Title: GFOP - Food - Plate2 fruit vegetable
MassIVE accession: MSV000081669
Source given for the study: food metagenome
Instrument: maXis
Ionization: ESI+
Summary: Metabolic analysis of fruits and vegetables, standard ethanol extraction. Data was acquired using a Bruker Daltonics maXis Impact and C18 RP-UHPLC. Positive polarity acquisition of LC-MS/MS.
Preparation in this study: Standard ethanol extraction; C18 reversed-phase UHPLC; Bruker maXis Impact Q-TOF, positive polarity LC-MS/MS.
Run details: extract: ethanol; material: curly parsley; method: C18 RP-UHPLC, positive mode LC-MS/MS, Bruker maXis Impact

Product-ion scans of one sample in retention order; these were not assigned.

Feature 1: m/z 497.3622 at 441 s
494.3163 (8)
494.5686 (12)
495.5666 (4)
497.3596 (100)

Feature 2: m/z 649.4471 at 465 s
184.0749 (8)
271.0599 (26)
272.0662 (6)
337.1057 (8)
480.3703 (2)
649.4518 (100)

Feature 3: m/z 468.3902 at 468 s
268.2958 (11)
271.0644 (3)
466.5335 (100)

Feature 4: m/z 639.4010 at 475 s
166.0976 (1)
471.2869 (1)
475.2781 (1)
489.2929 (3)
515.3098 (1)
523.3127 (1)
533.3199 (2)
534.3227 (1)
545.3446 (1)
547.3378 (6)
548.3376 (2)
563.3481 (10)
564.3516 (4)
581.3607 (22)
582.3646 (9)
583.3838 (1)
603.3812 (2)
621.3916 (14)
622.3927 (5)
623.3984 (2)
639.4030 (100)

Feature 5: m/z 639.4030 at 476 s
457.2703 (1)
475.2808 (3)
476.2870 (1)
489.2996 (3)
490.2971 (2)
515.3141 (2)
523.3181 (1)
533.3204 (3)
545.3417 (1)
547.3347 (4)
548.3449 (2)
563.3525 (10)
564.3563 (5)
565.3641 (1)
581.3599 (24)
582.3609 (9)
583.3664 (2)
603.3839 (2)
604.3862 (1)
621.3917 (12)
622.3924 (6)
623.4042 (1)
639.4022 (100)

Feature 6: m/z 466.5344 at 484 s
98.9839 (4)
127.0143 (5)
155.0093 (5)
183.0434 (6)
339.2896 (18)
340.2878 (3)
466.5360 (100)

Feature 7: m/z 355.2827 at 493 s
83.0495 (11)
151.0746 (7)
189.0910 (5)
335.1854 (11)
338.3801 (6)
355.2823 (100)

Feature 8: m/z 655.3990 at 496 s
138.0560 (6)
271.0611 (10)
272.0674 (11)
337.0994 (10)
338.1126 (8)
433.2355 (8)
491.2774 (11)
539.3103 (21)
540.3141 (11)
549.3243 (8)
563.3366 (10)
597.3530 (50)
598.3584 (23)
637.3743 (8)
638.3832 (5)
653.3817 (5)
655.3980 (100)

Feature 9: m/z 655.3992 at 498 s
271.0588 (16)
272.0667 (10)
337.0998 (5)
338.0991 (5)
491.2801 (9)
505.2699 (7)
511.4399 (5)
539.3151 (13)
540.3174 (6)
549.3184 (12)
597.3568 (51)
598.3571 (15)
637.3967 (7)
655.3983 (100)

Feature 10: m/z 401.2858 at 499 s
131.0857 (6)
145.0998 (10)
157.1049 (5)
159.1150 (5)
171.1197 (5)
203.0336 (4)
209.1293 (5)
311.2948 (10)
312.3257 (100)
313.3297 (24)
399.3044 (24)

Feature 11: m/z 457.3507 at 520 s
457.3493 (100)

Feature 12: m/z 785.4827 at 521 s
137.0596 (1)
184.0728 (29)
185.0758 (2)
249.1870 (2)
277.1799 (12)
278.1856 (2)
306.2792 (2)
307.2240 (1)
317.2097 (1)
320.2210 (2)
337.2762 (2)
351.2165 (1)
491.2644 (11)
492.2694 (3)
493.2695 (1)
535.2869 (5)
536.2928 (2)
613.4496 (12)
614.4523 (7)
623.4333 (1)
639.3985 (1)
645.4727 (9)
646.4788 (5)
657.5804 (2)
736.4519 (1)
754.4651 (2)
783.4702 (1)
785.4792 (100)
